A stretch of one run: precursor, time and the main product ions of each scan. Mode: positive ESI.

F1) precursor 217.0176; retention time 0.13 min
tall (> 30 %) at m/z 98.971 158.004.
medium (10–30 %) at m/z 118.082 157.010.
short (≤ 10 %) at m/z 54.983 55.053 56.964 59.060 71.949 83.045 97.988 111.041 115.955 116.979 127.070 129.060 137.054 139.022 155.064 173.074 175.978 176.012.

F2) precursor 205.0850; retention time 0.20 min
tall (> 30 %) at m/z 84.993 103.003 118.079 145.012 145.043.
medium (10–30 %) at m/z 88.071 102.002 170.083 170.961.
short (≤ 10 %) at m/z 112.998 163.958.

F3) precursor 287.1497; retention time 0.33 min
tall (> 30 %) at m/z 113.054 144.952 179.032 181.029.
medium (10–30 %) at m/z 59.061 71.035 88.059 90.058 106.962 127.930 161.980 177.035 180.928 184.162 197.951 252.193 270.203.
short (≤ 10 %) at m/z 73.031 105.085 107.080 166.977 270.262.

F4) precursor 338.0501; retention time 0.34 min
tall (> 30 %) at m/z 177.044 179.041.
medium (10–30 %) at m/z 71.038 88.064 285.049.
short (≤ 10 %) at m/z 73.035 90.061 105.091 194.065 196.070 230.048 232.045 283.052.

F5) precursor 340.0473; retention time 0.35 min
tall (> 30 %) at m/z 177.043 179.040 181.038.
medium (10–30 %) at m/z 71.038 88.064 287.043.
short (≤ 10 %) at m/z 73.035 90.063 105.091 107.088 143.064 196.067 232.043 234.041 285.046 305.167.

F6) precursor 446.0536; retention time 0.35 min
tall (> 30 %) at m/z 177.043 179.040 285.047 287.043 338.049 340.046.
medium (10–30 %) at m/z 181.038 232.042 283.052.
short (≤ 10 %) at m/z 71.038 88.064 105.088 194.069 230.047 234.039 336.051 339.050 342.044 391.060 393.048 395.043 446.053.

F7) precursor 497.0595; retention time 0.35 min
tall (> 30 %) at m/z 177.043 179.038 232.045 283.047 285.052 336.055 338.049.
medium (10–30 %) at m/z 196.064 230.049 283.067 285.035 389.056 391.048.
short (≤ 10 %) at m/z 71.037 88.069 285.019 480.224.

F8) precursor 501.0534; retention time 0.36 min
tall (> 30 %) at m/z 177.042 179.040 181.037 287.044 338.055 340.043.
medium (10–30 %) at m/z 194.073 232.042 283.047 285.048 289.038 342.038 393.050 395.049 446.059.
short (≤ 10 %) at m/z 90.062 107.090 179.061 194.064 261.120 393.072 394.033.

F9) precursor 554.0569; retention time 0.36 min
tall (> 30 %) at m/z 177.042 179.042 285.049 287.045 338.044 339.048 340.046 342.046 391.052 392.057 393.053 446.044 448.054.
medium (10–30 %) at m/z 181.036 289.039 341.045 395.048 444.054 446.066 450.033 497.051 499.052.

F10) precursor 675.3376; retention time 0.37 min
tall (> 30 %) at m/z 155.068 173.077 217.106 433.213 649.288 657.822.
medium (10–30 %) at m/z 389.183 477.218 477.262 532.261 577.232 605.257 649.306 658.294.
short (≤ 10 %) at m/z 173.089 605.284.

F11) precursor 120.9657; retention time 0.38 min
tall (> 30 %) at m/z 61.065 79.987 120.962.
short (≤ 10 %) at m/z 61.038.

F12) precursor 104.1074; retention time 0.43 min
tall (> 30 %) at m/z 58.068 60.083 104.109.
short (≤ 10 %) at m/z 59.076.

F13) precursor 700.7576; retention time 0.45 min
tall (> 30 %) at m/z 308.850 332.895 504.806 602.780 700.762.
medium (10–30 %) at m/z 136.940 234.919 406.826.
short (≤ 10 %) at m/z 112.896 210.872 430.877 528.843 578.737.

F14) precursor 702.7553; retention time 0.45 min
tall (> 30 %) at m/z 310.847 506.803 604.780 702.761.
medium (10–30 %) at m/z 234.916 308.852 332.895 408.824 504.803.
short (≤ 10 %) at m/z 112.897 114.891 136.940 176.873 210.872 212.869 236.913 334.894 406.825 408.841 430.875 602.782 642.722.

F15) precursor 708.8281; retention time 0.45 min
tall (> 30 %) at m/z 234.918 316.920 332.893 414.897 512.874 610.849 708.827.
medium (10–30 %) at m/z 136.941 218.943 528.851.
short (≤ 10 %) at m/z 430.868 626.837.

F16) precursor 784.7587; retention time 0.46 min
tall (> 30 %) at m/z 294.875 310.847 332.894 392.904 490.828 588.801 604.778 686.780 784.763.
medium (10–30 %) at m/z 234.918 292.873 308.850 334.894 408.824 488.848 504.806 506.801 586.808 588.863 686.842 687.261 724.721.

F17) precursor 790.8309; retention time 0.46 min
tall (> 30 %) at m/z 234.916 316.921 332.894 414.898 496.901 512.877 594.880 605.547 610.854 692.859 790.832.
medium (10–30 %) at m/z 136.940 218.943 300.948.
short (≤ 10 %) at m/z 308.857 398.921 430.879 528.834 592.784 604.778 626.819 626.841.

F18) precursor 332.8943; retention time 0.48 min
tall (> 30 %) at m/z 136.940 234.917.
medium (10–30 %) at m/z 332.894.

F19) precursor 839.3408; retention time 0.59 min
tall (> 30 %) at m/z 425.135 453.166.
medium (10–30 %) at m/z 839.336.

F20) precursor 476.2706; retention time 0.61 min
tall (> 30 %) at m/z 476.272.
medium (10–30 %) at m/z 59.063 119.085 459.220.
short (≤ 10 %) at m/z 60.068 135.079 135.087 195.052 295.936 377.273 377.945 397.214 415.223 415.246 441.340 459.280.

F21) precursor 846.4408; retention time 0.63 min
tall (> 30 %) at m/z 415.211 432.237.
medium (10–30 %) at m/z 119.086 846.438.
short (≤ 10 %) at m/z 135.081 281.138.

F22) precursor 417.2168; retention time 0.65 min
tall (> 30 %) at m/z 119.087 120.090 417.218.
medium (10–30 %) at m/z 121.092.
short (≤ 10 %) at m/z 91.057 107.088 117.070 135.080 136.085 281.138 283.142.

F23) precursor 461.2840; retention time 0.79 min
tall (> 30 %) at m/z 119.086 416.213.
medium (10–30 %) at m/z 120.089 135.080 136.083.
short (≤ 10 %) at m/z 107.087 281.137 282.142 415.208.

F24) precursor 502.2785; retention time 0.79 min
tall (> 30 %) at m/z 88.077 415.211 502.279.
medium (10–30 %) at m/z 119.086.
short (≤ 10 %) at m/z 70.067 135.081 281.139 295.117 500.675.

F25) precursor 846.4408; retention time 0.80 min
tall (> 30 %) at m/z 415.211.
medium (10–30 %) at m/z 432.238 846.438.
short (≤ 10 %) at m/z 119.086 135.080 281.139.

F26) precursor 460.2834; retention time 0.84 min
tall (> 30 %) at m/z 119.086 415.212.
medium (10–30 %) at m/z 135.081 281.137.
short (≤ 10 %) at m/z 107.087 295.118 397.201 443.206 443.243.

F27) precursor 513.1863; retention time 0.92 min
tall (> 30 %) at m/z 379.104 453.156.
medium (10–30 %) at m/z 237.083 319.086.
short (≤ 10 %) at m/z 116.963 119.089 134.086 177.132 185.009 195.040 233.053 245.037 247.064 283.190 289.069 327.203 437.221 452.882 453.862 454.168 496.381.

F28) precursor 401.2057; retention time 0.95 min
tall (> 30 %) at m/z 59.063 401.206.
short (≤ 10 %) at m/z 88.080 289.068 296.954 383.333 384.313.

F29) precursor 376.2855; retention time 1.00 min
tall (> 30 %) at m/z 100.113 256.964 376.285.
medium (10–30 %) at m/z 83.087 316.001 341.267 341.304 359.313.
short (≤ 10 %) at m/z 55.057 98.981 135.120 191.180 267.231 267.271 359.276.

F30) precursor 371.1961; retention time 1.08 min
tall (> 30 %) at m/z 59.063 371.198.
medium (10–30 %) at m/z 268.265.
short (≤ 10 %) at m/z 85.032 116.969 195.046 293.017 353.274 356.240.

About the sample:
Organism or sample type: Mus musculus
This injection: material: sciatic nerve; genotype: wild type; method: QTOF positive mode; treatment: high-fat diet (54% kcal lard); time: 36 weeks of age; strain: BL6 (C57BL/6J)
Study: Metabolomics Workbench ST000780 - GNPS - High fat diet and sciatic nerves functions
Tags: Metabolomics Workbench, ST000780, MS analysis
